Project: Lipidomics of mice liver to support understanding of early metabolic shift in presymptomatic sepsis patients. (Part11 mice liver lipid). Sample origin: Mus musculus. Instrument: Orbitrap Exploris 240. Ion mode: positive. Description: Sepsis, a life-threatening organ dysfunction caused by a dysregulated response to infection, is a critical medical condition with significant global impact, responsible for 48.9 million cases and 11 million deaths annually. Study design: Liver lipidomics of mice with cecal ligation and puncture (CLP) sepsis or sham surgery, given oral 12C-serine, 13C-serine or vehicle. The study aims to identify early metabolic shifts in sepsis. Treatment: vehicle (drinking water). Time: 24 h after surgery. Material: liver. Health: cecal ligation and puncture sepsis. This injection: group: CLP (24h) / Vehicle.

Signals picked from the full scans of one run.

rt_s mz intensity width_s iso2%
1017 883.772 2.9e5 5 19
1017 934.879 2.7e5 5 25
1017 925.762 2.6e5 5 28
1017 852.802 6.2e5 5 20
1017 857.757 4.1e5 4 18
1017 908.864 3.8e5 5 26
1017 873.730 1.9e5 4 -
1032 885.788 2.7e5 5 -
1033 880.833 4.6e5 5 26
1033 936.895 2.8e5 4 26
1047 908.864 3.3e5 5 22
1047 964.926 2.2e5 5 22
1047 913.820 1.8e5 5 -
1166 338.342 2.4e5 286 -
1171 228.105 8.9e5 185 -
1198 722.582 2.0e5 288 -
1211 371.241 7.3e5 247 -
1214 685.436 2.3e5 272 -
1215 294.939 2.2e5 176 -
1225 721.579 3.9e5 274 -
1237 218.920 1.7e5 208 -
1241 243.942 2.5e5 208 -
1245 781.583 1.9e5 144 -
1258 216.923 5.2e5 237 -
1258 345.898 1.6e5 127 -
1258 360.363 1.4e6 329 4
1258 556.860 2.2e5 11 -
1258 352.898 1.9e5 81 -
1259 304.300 3.3e5 223 -
1259 420.885 2.9e5 80 -
1259 488.873 2.6e5 8 -
1260 217.105 2.7e5 50 -
1260 624.847 2.0e5 7 -
1260 692.834 1.8e5 7 -
1260 295.957 3.7e5 5 -
1260 544.894 2.3e5 7 17
1261 226.951 1.9e6 10 -
1261 362.926 6.9e5 7 -
1261 476.907 2.4e5 7 -
1261 340.932 2.0e5 7 -
1262 430.914 1.0e6 7 -
1262 566.889 6.4e5 7 -
1262 634.876 6.2e5 6 -
1262 498.901 6.0e5 7 -
1262 272.944 5.1e5 7 15
1262 702.864 4.3e5 5 -
1262 395.411 3.6e5 3 -
1262 408.919 3.2e5 7 17
1262 242.925 3.1e5 7 -
1262 770.851 2.9e5 6 -
1262 838.839 2.6e5 5 -
1262 612.881 2.3e5 5 17
1262 446.888 2.2e5 6 -
1262 304.895 2.1e5 9 -
1262 514.875 1.7e5 5 -
1262 424.897 3.2e5 7 -
1262 628.858 2.3e5 5 -
1262 680.869 1.9e5 6 -
1262 220.935 1.6e5 21 -
1263 288.922 7.3e5 13 -
1263 492.884 2.6e5 7 -
1263 560.871 2.4e5 6 -
1263 764.833 1.9e5 5 -
1263 696.846 1.9e5 7 -
1263 368.883 1.6e5 7 -
1264 300.895 2.2e5 7 -
1265 736.543 1.8e5 3 -
1266 513.843 4.1e5 4 -
1266 379.014 2.1e5 3 -
